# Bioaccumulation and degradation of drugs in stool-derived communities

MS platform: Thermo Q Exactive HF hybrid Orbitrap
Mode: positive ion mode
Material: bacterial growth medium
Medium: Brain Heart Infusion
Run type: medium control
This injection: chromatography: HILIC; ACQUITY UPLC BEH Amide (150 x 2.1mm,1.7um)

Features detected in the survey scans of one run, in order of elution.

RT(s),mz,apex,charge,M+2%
127,302.196,7.9e5,-,-
127,209.165,7.3e5,1,-
127,161.092,6.3e5,-,-
127,143.082,4.0e5,-,-
127,145.097,2.8e5,-,-
127,144.066,2.7e5,-,-
127,269.088,2.6e5,-,-
127,378.176,1.7e5,-,-
128,134.118,1.2e6,-,-
128,98.097,3.7e5,-,-
128,229.155,2.3e5,-,-
128,342.191,2.2e5,-,-
128,254.139,1.9e5,-,-
128,199.108,2.2e6,-,-
128,144.102,1.9e6,-,-
128,324.144,1.8e6,1,-
128,194.093,7.0e5,-,-
128,302.160,4.8e5,-,-
128,209.128,3.9e5,-,-
128,462.197,3.4e5,-,-
128,103.087,3.3e5,-,-
128,195.076,3.2e5,-,-
128,196.133,2.9e5,-,-
128,237.087,2.7e5,-,-
128,191.082,2.6e5,-,-
128,193.086,2.6e5,-,-
128,264.145,2.3e5,-,-
128,255.134,2.2e5,-,-
129,390.122,8.7e5,-,-
129,137.525,2.8e5,-,-
129,416.191,2.7e5,-,-
129,369.118,2.6e5,-,-
129,226.144,2.5e5,-,-
129,195.161,2.5e5,-,-
129,270.134,2.5e5,-,-
129,222.058,2.3e5,-,-
129,111.044,2.3e5,-,-
129,275.160,2.0e5,-,-
129,230.175,1.7e5,-,-
129,180.088,1.3e6,-,-
